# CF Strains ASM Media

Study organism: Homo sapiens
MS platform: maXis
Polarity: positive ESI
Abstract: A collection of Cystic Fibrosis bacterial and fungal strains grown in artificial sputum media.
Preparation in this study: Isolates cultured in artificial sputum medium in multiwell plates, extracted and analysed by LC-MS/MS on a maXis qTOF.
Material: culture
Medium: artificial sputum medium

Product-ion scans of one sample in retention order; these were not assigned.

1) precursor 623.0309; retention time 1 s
540.006 [100] / 623.034 [72] / 558.011 [25] / 475.998 [24] / 477.990 [23]
415.972 [16] / 393.970 [15] / 311.946 [14] / 455.992 [14] / 333.950 [13]
541.006 [13] / 308.928 [11] / 391.973 [11] / 238.898 [11] / 329.957 [10]
457.981 [10] / 127.986 [9] / 246.916 [9] / 349.972 [9] / 308.788 [9]
559.013 [9] / 398.973 [9] / 413.980 [9] / 479.001 [9] / 515.709 [8]
125.994 [8] / 183.974 [8] / 291.938 [8] / 292.922 [8] / 270.929 [8]
331.956 [7] / 351.959 [7] / 394.977 [7] / 288.936 [7] / 350.958 [6]
494.005 [5]

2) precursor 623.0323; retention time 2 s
623.032 [100] / 540.004 [70] / 477.987 [55] / 415.958 [27] / 393.964 [26]
475.990 [25] / 559.012 [19] / 413.977 [19] / 311.940 [17] / 455.989 [16]
142.008 [16] / 541.007 [15] / 164.961 [15] / 289.943 [15] / 558.069 [15]
291.967 [14] / 225.968 [14] / 270.980 [14] / 331.966 [14] / 290.928 [13]
353.955 [13] / 540.086 [13] / 621.317 [13] / 436.968 [13] / 558.019 [13]
352.947 [12] / 478.998 [12] / 351.957 [11] / 395.966 [11] / 602.027 [9]

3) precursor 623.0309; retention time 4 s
540.007 [100] / 623.031 [93] / 558.013 [33] / 477.992 [29] / 455.985 [27]
413.976 [25] / 457.982 [21] / 331.947 [17] / 373.962 [14] / 478.992 [13]
248.972 [13] / 415.976 [13] / 332.949 [12] / 184.009 [11] / 289.945 [10]
204.974 [10] / 550.438 [10] / 604.028 [10] / 602.018 [10] / 122.978 [10]
311.942 [10] / 427.841 [10] / 542.015 [10] / 416.972 [9] / 475.990 [9]
370.955 [8] / 559.020 [8] / 353.950 [8] / 290.929 [8] / 540.990 [8]
351.968 [8] / 356.962 [8] / 411.982 [7] / 393.979 [7]

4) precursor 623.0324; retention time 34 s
623.032 [100] / 540.007 [83] / 477.990 [39] / 351.956 [36] / 475.993 [33]
558.018 [32] / 541.014 [25] / 243.933 [20] / 287.943 [18] / 393.966 [18]
269.934 [16] / 559.009 [15] / 246.923 [14] / 455.992 [13] / 516.459 [13]
103.988 [13] / 365.001 [12] / 495.963 [12] / 415.983 [12] / 457.006 [12]
310.990 [12] / 354.938 [10] / 476.987 [10] / 289.945 [10] / 519.987 [9]
353.963 [9] / 373.965 [9] / 291.936 [9] / 329.954 [9] / 331.961 [9]
334.935 [8] / 495.999 [8]

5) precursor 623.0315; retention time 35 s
623.032 [100] / 540.007 [94] / 477.993 [47] / 413.976 [41] / 393.972 [38]
475.994 [33] / 455.988 [33] / 331.953 [31] / 289.944 [28] / 415.974 [25]
558.018 [25] / 351.960 [22] / 287.953 [21] / 353.957 [20] / 311.952 [20]
291.945 [18] / 538.021 [16] / 559.045 [16] / 491.903 [15] / 476.992 [15]
295.699 [15] / 125.082 [14] / 102.979 [14] / 360.198 [14] / 289.879 [14]
367.139 [14] / 274.938 [13] / 352.924 [13] / 557.800 [13] / 269.942 [12]
435.965 [12] / 288.932 [11] / 332.974 [11] / 331.994 [10] / 204.973 [10]
541.007 [10]

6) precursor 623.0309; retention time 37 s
540.007 [100] / 623.032 [97] / 477.991 [63] / 558.018 [42] / 455.991 [30]
475.994 [29] / 415.969 [22] / 393.972 [19] / 413.977 [18] / 289.943 [17]
457.987 [13] / 333.952 [12] / 541.007 [11] / 309.949 [11] / 331.951 [11]
191.961 [10] / 353.960 [10] / 208.962 [10] / 559.016 [10] / 227.933 [10]
332.942 [9] / 416.967 [9] / 584.674 [9] / 391.973 [9] / 456.994 [9]
331.061 [9] / 478.997 [9] / 395.963 [9] / 494.145 [9] / 117.025 [9]
494.006 [8] / 542.002 [8] / 353.084 [8] / 509.862 [8] / 163.037 [8]
371.982 [8]

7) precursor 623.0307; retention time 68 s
540.008 [100] / 623.030 [96] / 477.992 [38] / 541.014 [30] / 475.990 [29]
351.967 [25] / 558.020 [25] / 413.981 [23] / 393.978 [23] / 331.956 [17]
125.992 [14] / 335.943 [13] / 559.025 [13] / 455.986 [12] / 287.973 [12]
99.996 [11] / 351.998 [11] / 457.987 [11] / 292.984 [11] / 310.899 [11]
89.079 [11] / 333.950 [11] / 415.972 [11] / 458.035 [11] / 247.998 [11]
291.945 [11] / 126.015 [10] / 168.003 [10] / 373.971 [10] / 620.516 [10]
408.948 [10] / 315.133 [10] / 456.054 [10] / 557.091 [10] / 311.957 [10]
349.968 [10]

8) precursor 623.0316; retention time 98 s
540.003 [100] / 623.033 [92] / 475.993 [32] / 477.992 [29] / 393.978 [22]
558.015 [18] / 329.955 [17] / 415.978 [14] / 541.013 [14] / 458.978 [11]
131.959 [11] / 366.373 [11] / 484.126 [11] / 455.995 [11] / 457.981 [11]
103.008 [11] / 354.936 [10] / 394.971 [10] / 411.976 [10] / 511.443 [10]
541.997 [9] / 373.946 [9] / 290.927 [9] / 307.944 [9] / 551.726 [9]
186.980 [9] / 208.091 [9] / 99.993 [9] / 540.180 [9] / 248.978 [9]
353.952 [9] / 548.021 [9] / 250.971 [8] / 311.993 [8] / 413.980 [8]
621.100 [8]

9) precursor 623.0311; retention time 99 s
540.006 [100] / 623.032 [86] / 477.989 [65] / 415.975 [47] / 558.019 [42]
455.984 [37] / 393.964 [33] / 289.936 [30] / 351.953 [18] / 247.929 [18]
391.998 [17] / 333.955 [16] / 413.981 [15] / 151.950 [15] / 204.971 [14]
393.030 [14] / 479.013 [13] / 373.961 [13] / 457.984 [13] / 331.956 [13]
456.045 [13] / 248.916 [12] / 100.060 [12] / 333.833 [12] / 265.977 [12]
331.010 [12] / 475.992 [12] / 350.973 [12] / 559.075 [11] / 252.934 [11]
454.883 [11] / 414.966 [11] / 191.957 [11] / 262.907 [11] / 269.993 [11]
310.925 [11]

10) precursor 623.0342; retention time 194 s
540.006 [100] / 623.034 [93] / 475.997 [62] / 541.005 [56] / 391.974 [44]
274.933 [39] / 455.995 [39] / 559.022 [39] / 558.012 [38] / 456.992 [35]
478.993 [35] / 393.964 [31] / 477.990 [30] / 267.936 [29] / 245.868 [29]
331.978 [27] / 125.993 [26] / 265.945 [25] / 413.972 [23] / 463.145 [23]
620.664 [23] / 269.995 [22] / 415.979 [22] / 621.175 [22] / 377.263 [22]
269.931 [21] / 360.164 [21] / 395.213 [21] / 309.951 [20] / 312.988 [20]
414.259 [20] / 478.048 [20] / 230.922 [20] / 563.155 [20] / 184.172 [20]
190.020 [20]

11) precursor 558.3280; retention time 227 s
360.189 [100] / 263.142 [60] / 361.195 [37] / 264.141 [23] / 185.098 [17]
140.112 [15] / 171.148 [15] / 247.082 [14] / 308.108 [14] / 169.023 [14]
180.062 [13] / 199.143 [13] / 179.201 [13] / 464.721 [13] / 499.196 [13]
102.093 [13] / 363.010 [13] / 214.101 [12] / 219.151 [12] / 338.086 [12]
118.069 [12] / 292.916 [12] / 211.066 [12] / 282.896 [12] / 306.182 [12]
339.124 [12] / 416.025 [12] / 265.155 [11] / 328.195 [11] / 339.923 [11]
364.265 [11] / 411.231 [11] / 159.112 [11] / 172.143 [11] / 205.131 [11]
219.086 [10]

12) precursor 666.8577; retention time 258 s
473.270 [100] / 120.079 [30] / 362.210 [30] / 557.241 [22] / 622.031 [21]
449.236 [20] / 115.036 [17] / 576.747 [15] / 412.683 [15] / 376.792 [15]
403.052 [15] / 258.123 [14] / 243.151 [14] / 363.206 [14] / 201.128 [13]
268.161 [12] / 427.143 [12] / 167.088 [12] / 133.085 [12] / 651.277 [12]
171.107 [11] / 458.793 [11] / 121.084 [11] / 284.191 [11] / 434.496 [11]
442.204 [11] / 470.287 [11] / 599.168 [11] / 265.152 [11] / 166.087 [11]
334.012 [10] / 443.743 [10] / 565.928 [10] / 199.180 [10] / 197.134 [10]
448.190 [10]

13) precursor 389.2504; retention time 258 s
389.253 [100] / 167.034 [24] / 149.023 [22] / 387.238 [19] / 94.022 [17]
184.180 [17] / 387.302 [15] / 150.028 [14] / 202.073 [13] / 130.068 [13]
338.082 [13] / 270.007 [13] / 387.150 [13] / 147.086 [12] / 373.205 [12]
282.091 [12] / 351.178 [11] / 84.082 [10] / 259.143 [10] / 133.085 [10]
205.131 [10] / 331.108 [10] / 331.148 [10] / 341.196 [10] / 350.173 [10]
241.159 [9] / 329.212 [9] / 222.984 [9] / 201.122 [9] / 344.155 [9]
277.068 [8] / 289.183 [7] / 268.936 [7] / 172.982 [7] / 329.096 [7]
200.002 [6]

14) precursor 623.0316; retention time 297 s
540.004 [100] / 623.031 [84] / 558.019 [39] / 477.989 [33] / 393.972 [28]
413.978 [27] / 245.931 [22] / 475.995 [20] / 541.009 [19] / 478.970 [17]
294.943 [17] / 294.995 [16] / 307.160 [16] / 415.967 [16] / 202.981 [16]
266.929 [16] / 203.083 [16] / 290.990 [15] / 391.977 [15] / 290.923 [15]
186.963 [14] / 457.977 [14] / 119.049 [14] / 269.997 [14] / 422.681 [14]
416.954 [14] / 477.084 [14] / 467.954 [14] / 228.119 [14] / 496.977 [14]
224.927 [13] / 305.959 [13] / 353.957 [13] / 465.819 [13] / 620.561 [13]
387.228 [13]

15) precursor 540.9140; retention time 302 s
381.032 [100] / 379.031 [68] / 354.946 [58] / 352.949 [49] / 210.066 [41]
380.031 [38] / 153.000 [31] / 540.911 [19] / 538.916 [17] / 355.949 [16]
209.055 [14] / 200.954 [14] / 356.957 [13] / 274.025 [12] / 153.109 [12]
201.071 [12] / 353.950 [12] / 203.948 [11] / 149.012 [11] / 288.978 [11]
181.070 [10] / 332.821 [10] / 355.014 [10] / 445.932 [10] / 116.103 [9]
335.940 [9] / 154.006 [9] / 264.114 [9] / 398.183 [9] / 223.118 [8]
286.946 [8] / 332.890 [8] / 201.960 [8] / 208.111 [8] / 290.987 [8]
211.078 [8]

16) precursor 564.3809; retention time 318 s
564.381 [100] / 104.109 [33] / 193.046 [30] / 342.891 [28] / 137.019 [27]
267.081 [25] / 529.241 [25] / 226.968 [25] / 399.151 [24] / 391.908 [24]
413.241 [24] / 417.032 [23] / 505.205 [23] / 120.075 [23] / 325.041 [23]
221.035 [21] / 125.033 [21] / 161.129 [21] / 263.052 [20] / 319.045 [20]
143.071 [19] / 308.894 [19] / 378.125 [19] / 511.003 [18] / 562.745 [18]
234.897 [18] / 237.123 [18] / 404.167 [17] / 431.158 [17] / 491.189 [17]
320.178 [16] / 385.044 [16] / 452.128 [16] / 394.913 [15] / 328.988 [14]
383.929 [13]

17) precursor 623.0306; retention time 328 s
540.005 [100] / 623.031 [46] / 558.012 [26] / 413.978 [24] / 393.966 [21]
477.993 [17] / 476.006 [15] / 311.944 [14] / 455.986 [13] / 478.982 [12]
332.966 [12] / 601.876 [12] / 309.228 [12] / 130.104 [11] / 182.968 [11]
351.957 [10] / 185.949 [10] / 493.995 [10] / 316.949 [10] / 562.739 [10]
151.008 [9] / 349.957 [9] / 382.264 [9] / 426.970 [9] / 265.939 [9]
372.947 [9] / 403.112 [9] / 188.194 [9] / 460.825 [9] / 342.725 [8]
433.982 [8] / 306.815 [8] / 322.316 [8] / 355.936 [8] / 191.959 [8]
291.940 [8]

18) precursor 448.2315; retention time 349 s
133.064 [100] / 134.068 [20] / 235.130 [17] / 335.157 [12] / 293.097 [11]
300.900 [10] / 281.076 [10] / 390.155 [10] / 100.947 [9] / 234.879 [9]
280.141 [9] / 151.074 [9] / 314.960 [9] / 299.076 [8] / 322.980 [8]
429.080 [8] / 228.119 [8] / 297.132 [8] / 446.242 [7] / 88.968 [7]
155.985 [7] / 335.001 [7] / 272.203 [7] / 421.105 [7] / 132.082 [7]
359.218 [7] / 312.946 [6] / 321.147 [6] / 295.040 [5] / 307.132 [5]

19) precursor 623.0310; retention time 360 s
623.033 [100] / 540.008 [62] / 477.989 [37] / 558.016 [37] / 455.983 [28]
315.984 [17] / 393.971 [15] / 476.000 [15] / 247.937 [15] / 168.979 [15]
274.932 [14] / 415.974 [14] / 86.960 [13] / 278.015 [13] / 478.057 [13]
289.939 [13] / 409.499 [13] / 541.003 [12] / 166.980 [12] / 168.003 [12]
358.939 [12] / 621.453 [12] / 171.115 [11] / 349.965 [11] / 381.992 [11]
413.981 [11] / 603.038 [11] / 226.973 [11] / 248.912 [11] / 485.032 [11]
497.044 [11] / 347.044 [10] / 559.016 [10] / 229.921 [10] / 373.838 [10]
396.962 [10]

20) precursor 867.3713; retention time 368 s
453.169 [100] / 454.172 [48] / 455.167 [21] / 437.190 [10] / 364.098 [7]
456.168 [7] / 82.945 [7] / 455.757 [7] / 720.314 [7] / 776.135 [7]
455.248 [6] / 452.276 [6] / 238.008 [6] / 337.925 [6] / 716.515 [6]
421.076 [5] / 610.987 [5] / 641.110 [5] / 453.252 [5] / 704.614 [5]
281.106 [5] / 606.558 [5] / 347.133 [5] / 453.947 [5] / 538.929 [5]
149.007 [4] / 623.109 [4] / 791.031 [4] / 625.508 [4] / 772.999 [4]
453.668 [4] / 456.445 [4] / 457.206 [4] / 569.143 [4] / 248.841 [4]
439.211 [4]

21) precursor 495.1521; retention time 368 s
437.193 [100] / 184.072 [22] / 124.995 [20] / 438.192 [20] / 139.037 [16]
213.064 [15] / 120.119 [14] / 475.327 [13] / 437.243 [13] / 474.933 [13]
434.251 [12] / 357.167 [10] / 395.015 [10] / 439.190 [10] / 367.120 [10]
404.195 [10] / 366.047 [9] / 417.218 [9] / 235.107 [9] / 303.111 [9]
293.209 [8] / 364.937 [8] / 400.845 [8] / 373.005 [8] / 379.196 [8]
461.291 [8] / 146.107 [7] / 459.082 [7] / 339.011 [7] / 413.200 [6]
270.098 [5] / 360.152 [4]

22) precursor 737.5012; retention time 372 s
437.194 [100] / 737.504 [49] / 438.195 [33] / 644.012 [18] / 735.232 [12]
431.212 [10] / 175.135 [10] / 324.157 [10] / 567.011 [10] / 182.944 [9]
345.151 [9] / 117.092 [9] / 187.105 [9] / 166.043 [8] / 293.212 [8]
437.272 [8] / 646.048 [8] / 184.088 [8] / 343.893 [8] / 407.330 [8]
419.060 [8] / 311.292 [7] / 617.105 [7] / 218.874 [7] / 596.500 [7]
241.107 [7] / 325.160 [7] / 414.244 [7] / 608.979 [7] / 175.164 [7]
292.212 [7] / 422.350 [7] / 483.711 [7] / 357.141 [7] / 221.112 [7]
120.963 [6]

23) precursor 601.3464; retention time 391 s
323.158 [100] / 322.273 [14] / 324.165 [11] / 89.057 [5] / 344.047 [5]
183.175 [4] / 318.150 [4] / 335.153 [4] / 387.200 [4] / 404.810 [4]
304.247 [4] / 221.183 [4] / 213.119 [3] / 325.225 [3] / 483.239 [3]
97.086 [3] / 325.168 [3] / 355.164 [3] / 190.986 [3] / 306.944 [3]
375.077 [3] / 254.184 [3] / 261.099 [3] / 288.193 [3] / 323.276 [3]
271.089 [3] / 393.105 [3] / 211.937 [3] / 282.010 [3] / 397.239 [3]
480.280 [3] / 282.278 [3] / 369.191 [3] / 322.662 [3] / 599.270 [3]
226.004 [3]

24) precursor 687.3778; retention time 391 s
409.190 [100] / 335.153 [36] / 410.192 [19] / 354.168 [14] / 413.257 [13]
353.163 [13] / 387.134 [8] / 318.144 [8] / 322.280 [8] / 335.040 [8]
559.011 [7] / 423.229 [7] / 150.001 [7] / 414.227 [7] / 157.154 [7]
515.339 [7] / 339.187 [7] / 331.043 [6] / 336.147 [6] / 412.219 [6]
540.273 [6] / 284.298 [6] / 133.089 [6] / 341.155 [6] / 300.275 [5]
324.164 [5] / 313.185 [5] / 409.244 [5] / 275.162 [5] / 335.203 [5]
217.755 [5] / 285.123 [5] / 317.144 [5] / 323.157 [5] / 605.339 [5]
85.100 [4]

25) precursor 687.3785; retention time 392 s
409.190 [100] / 353.159 [40] / 410.191 [29] / 317.141 [26] / 335.156 [25]
354.151 [13] / 367.013 [11] / 318.793 [11] / 393.102 [10] / 252.268 [9]
280.260 [9] / 409.290 [9] / 439.215 [9] / 309.152 [9] / 504.258 [9]
324.171 [9] / 336.158 [9] / 106.919 [9] / 282.279 [9] / 317.166 [9]
323.167 [9] / 605.280 [8] / 375.994 [8] / 326.175 [8] / 387.145 [8]
323.219 [8] / 684.096 [8] / 406.981 [8] / 407.197 [8] / 318.048 [7]
355.164 [7] / 356.090 [7] / 412.199 [7] / 429.200 [7] / 654.385 [7]
389.190 [7]

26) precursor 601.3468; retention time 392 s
323.157 [100] / 324.160 [18] / 322.273 [17] / 282.274 [9] / 301.180 [8]
130.100 [7] / 86.097 [7] / 100.072 [6] / 83.091 [6] / 164.928 [6]
285.033 [6] / 321.240 [6] / 140.949 [6] / 121.110 [6] / 185.174 [5]
367.009 [5] / 99.063 [5] / 246.988 [5] / 206.006 [5] / 323.203 [5]
344.176 [5] / 293.130 [5] / 337.165 [5] / 423.225 [5] / 505.142 [5]
277.197 [5] / 342.221 [5] / 252.978 [5] / 283.284 [5] / 286.986 [5]
475.210 [5] / 159.119 [4] / 252.274 [4] / 321.154 [4] / 325.115 [4]
325.167 [4]

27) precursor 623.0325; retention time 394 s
540.009 [100] / 623.031 [61] / 477.982 [33] / 393.985 [25] / 475.995 [23]
541.002 [21] / 301.183 [20] / 323.277 [18] / 324.166 [18] / 124.008 [17]
413.968 [17] / 351.959 [16] / 126.017 [15] / 270.961 [15] / 354.939 [15]
470.218 [15] / 329.956 [14] / 375.963 [14] / 415.974 [14] / 434.968 [14]
393.959 [14] / 456.020 [14] / 621.427 [14] / 287.960 [13] / 454.222 [13]
82.954 [13] / 309.859 [13] / 558.022 [13] / 619.863 [13] / 145.016 [13]
299.227 [13] / 534.701 [13] / 184.075 [12] / 272.839 [12] / 416.970 [12]
437.052 [12]

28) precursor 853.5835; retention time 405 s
853.585 [100] / 791.551 [13] / 518.329 [12] / 117.095 [11] / 104.111 [10]
117.058 [9] / 273.066 [9] / 833.994 [9] / 444.769 [9] / 175.135 [8]
419.055 [8] / 322.269 [8] / 762.012 [8] / 601.520 [8] / 816.276 [8]
839.077 [8] / 524.274 [7] / 807.997 [7] / 851.643 [7] / 213.162 [7]
504.298 [7] / 351.286 [7] / 431.113 [7] / 292.219 [7] / 647.119 [7]
739.183 [7] / 829.087 [7] / 850.679 [7] / 747.029 [6] / 758.854 [6]
808.994 [6] / 234.175 [6] / 621.036 [6] / 460.186 [6] / 584.208 [6]
397.469 [5]

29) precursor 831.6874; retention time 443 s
184.071 [100] / 689.651 [21] / 109.098 [13] / 185.072 [11] / 465.231 [10]
526.272 [10] / 622.285 [10] / 104.107 [10] / 441.242 [10] / 640.244 [9]
293.205 [9] / 687.612 [9] / 463.278 [9] / 124.999 [9] / 645.587 [9]
504.302 [9] / 558.719 [9] / 546.350 [8] / 165.163 [8] / 215.027 [8]
581.367 [8] / 283.043 [8] / 95.085 [8] / 335.251 [8] / 366.141 [8]
771.379 [7] / 479.187 [7] / 818.492 [7] / 457.171 [7] / 689.295 [7]
828.669 [6] / 527.193 [6] / 762.467 [6] / 562.320 [6] / 256.949 [6]
461.256 [6]

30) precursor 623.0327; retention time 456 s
623.030 [100] / 477.989 [81] / 540.006 [81] / 323.259 [38] / 558.015 [36]
319.219 [36] / 265.275 [29] / 393.972 [27] / 336.282 [25] / 266.286 [22]
250.969 [22] / 332.165 [22] / 455.991 [22] / 475.994 [22] / 541.014 [22]
407.233 [21] / 266.932 [21] / 509.885 [21] / 107.048 [21] / 271.927 [20]
248.976 [20] / 313.009 [19] / 330.085 [19] / 620.689 [19] / 317.219 [19]
205.003 [18] / 251.129 [18] / 390.964 [18] / 163.058 [18] / 287.953 [18]
474.274 [18] / 268.128 [17] / 317.180 [17] / 507.298 [17] / 544.383 [17]
194.111 [16]

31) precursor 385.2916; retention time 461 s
385.291 [100] / 110.107 [21] / 246.916 [18] / 239.104 [14] / 184.074 [14]
132.986 [14] / 323.030 [13] / 328.080 [13] / 257.095 [12] / 233.026 [12]
231.125 [11] / 382.353 [11] / 195.006 [10] / 327.069 [10] / 341.188 [10]
212.104 [10] / 213.119 [10] / 325.324 [10] / 290.214 [9] / 383.236 [9]
383.322 [9] / 123.111 [8] / 229.014 [8] / 186.075 [8] / 265.122 [8]
300.307 [7] / 327.112 [7] / 298.810 [6] / 272.153 [6] / 324.323 [6]

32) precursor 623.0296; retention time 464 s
540.003 [100] / 477.984 [75] / 623.030 [74] / 264.266 [47] / 475.988 [33]
558.012 [26] / 619.447 [26] / 184.076 [25] / 331.951 [24] / 538.001 [24]
204.975 [23] / 118.964 [21] / 264.307 [20] / 311.947 [19] / 286.228 [18]
373.965 [18] / 620.440 [18] / 144.987 [18] / 246.913 [17] / 269.998 [17]
307.958 [17] / 465.218 [17] / 513.238 [17] / 265.265 [16] / 288.932 [16]
298.958 [16] / 393.971 [15] / 514.266 [15] / 541.013 [15] / 211.208 [15]
301.159 [15] / 388.218 [15] / 287.090 [15] / 309.957 [15] / 602.025 [15]
479.370 [15]

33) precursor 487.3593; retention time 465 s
487.360 [100] / 203.914 [14] / 471.840 [14] / 471.180 [13] / 328.300 [12]
300.287 [12] / 273.128 [12] / 278.208 [11] / 190.122 [11] / 210.965 [10]
485.295 [10] / 241.110 [10] / 164.913 [10] / 338.320 [10] / 241.008 [9]
442.396 [9] / 339.077 [9] / 259.127 [9] / 350.300 [9] / 407.330 [9]
441.101 [9] / 167.108 [8] / 369.883 [8] / 347.104 [8] / 365.248 [8]
484.362 [7] / 249.136 [6] / 451.921 [6] / 484.415 [6] / 372.237 [6]
195.123 [5] / 239.123 [5] / 265.272 [5] / 485.470 [5] / 176.083 [4]

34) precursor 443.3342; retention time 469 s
443.334 [100] / 341.325 [21] / 284.273 [16] / 283.266 [16] / 102.097 [14]
301.311 [13] / 333.264 [13] / 113.075 [12] / 294.244 [12] / 286.286 [12]
165.092 [12] / 182.113 [11] / 318.867 [11] / 279.167 [11] / 441.288 [11]
142.940 [11] / 161.134 [10] / 341.185 [10] / 342.320 [10] / 226.145 [10]
340.323 [10] / 153.128 [10] / 179.108 [10] / 367.341 [10] / 280.151 [9]
148.105 [9] / 194.119 [9] / 436.246 [9] / 440.409 [9] / 187.146 [8]
300.294 [8] / 183.124 [8] / 441.414 [8] / 150.098 [7] / 163.983 [7]
379.328 [7]

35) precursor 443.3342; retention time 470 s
443.334 [100] / 283.261 [27] / 102.091 [17] / 150.125 [15] / 190.988 [15]
237.101 [14] / 181.122 [14] / 358.314 [13] / 148.110 [13] / 284.271 [13]
340.381 [13] / 100.046 [12] / 238.128 [12] / 441.412 [12] / 184.072 [12]
340.315 [12] / 165.086 [11] / 163.111 [11] / 269.151 [10] / 365.293 [10]
385.227 [10] / 207.106 [10] / 252.782 [10] / 397.175 [9] / 427.883 [9]
285.261 [9] / 345.228 [9] / 408.353 [9] / 321.303 [9] / 440.415 [9]
198.859 [8] / 103.904 [8] / 166.146 [8] / 341.324 [8] / 209.139 [7]
223.097 [7]

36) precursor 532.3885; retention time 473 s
532.386 [100] / 117.091 [82] / 275.185 [55] / 311.246 [53] / 131.013 [49]
239.843 [48] / 135.115 [46] / 235.171 [45] / 115.075 [43] / 101.059 [42]
256.166 [42] / 293.205 [42] / 175.135 [41] / 282.174 [39] / 176.038 [38]
497.286 [37] / 236.163 [35] / 167.131 [35] / 210.089 [35] / 217.119 [35]
242.281 [35] / 309.250 [35] / 425.321 [35] / 233.172 [33] / 241.116 [33]
247.254 [33] / 289.923 [33] / 290.211 [33] / 251.181 [32] / 161.023 [32]
201.088 [32] / 529.423 [32] / 142.077 [31] / 530.334 [31] / 339.230 [29]
298.172 [28]

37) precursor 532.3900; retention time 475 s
532.392 [100] / 108.086 [76] / 264.155 [63] / 117.099 [46] / 529.357 [46]
142.947 [41] / 333.129 [39] / 453.290 [39] / 277.094 [38] / 429.826 [38]
137.107 [37] / 273.115 [36] / 290.201 [35] / 460.356 [35] / 359.191 [34]
408.160 [33] / 212.145 [33] / 233.173 [33] / 470.313 [33] / 265.210 [32]
129.093 [31] / 293.188 [31] / 123.113 [31] / 361.202 [31] / 195.148 [30]
256.828 [30] / 354.220 [30] / 176.059 [29] / 309.023 [29] / 184.072 [28]
428.277 [26] / 439.244 [26] / 365.208 [26] / 479.958 [26] / 485.688 [26]
350.869 [25]

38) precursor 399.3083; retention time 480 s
399.309 [100] / 397.238 [37] / 285.102 [21] / 171.013 [17] / 286.131 [16]
184.067 [15] / 355.292 [15] / 115.058 [13] / 133.071 [13] / 185.171 [13]
81.073 [12] / 251.057 [12] / 325.246 [12] / 110.954 [11] / 256.300 [11]
159.114 [11] / 305.897 [11] / 264.266 [10] / 202.104 [10] / 193.057 [9]
308.904 [9] / 279.061 [9] / 366.324 [9] / 169.118 [8] / 120.994 [7]
121.066 [7] / 184.147 [7] / 210.155 [7] / 175.996 [6]

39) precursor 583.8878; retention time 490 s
583.893 [100] / 350.191 [66] / 325.270 [58] / 205.196 [51] / 131.111 [46]
155.008 [46] / 389.248 [46] / 386.989 [45] / 440.415 [45] / 118.092 [44]
186.127 [44] / 230.092 [44] / 293.188 [44] / 296.153 [44] / 512.334 [44]
271.151 [43] / 249.158 [42] / 216.124 [42] / 263.197 [41] / 207.103 [40]
322.134 [40] / 447.355 [40] / 423.764 [39] / 125.002 [39] / 255.225 [39]
533.235 [39] / 139.004 [38] / 261.105 [38] / 321.321 [38] / 140.963 [37]
175.132 [37] / 281.146 [37] / 505.344 [37] / 559.580 [37] / 117.090 [36]
165.920 [36]

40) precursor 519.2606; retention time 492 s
519.263 [100] / 145.044 [11] / 363.157 [11] / 185.076 [11] / 243.182 [11]
309.114 [10] / 251.013 [10] / 123.115 [10] / 215.065 [10] / 200.913 [9]
201.119 [9] / 321.132 [9] / 349.236 [9] / 360.334 [9] / 500.351 [9]
302.025 [9] / 364.161 [9] / 475.288 [9] / 517.399 [9] / 434.317 [9]
480.307 [8] / 216.174 [8] / 279.150 [8] / 387.196 [8] / 423.282 [8]
495.180 [8] / 409.189 [8] / 444.258 [8] / 175.145 [7] / 336.950 [7]
337.191 [7] / 371.153 [7] / 461.274 [7] / 301.173 [7] / 498.785 [6]
517.341 [6]
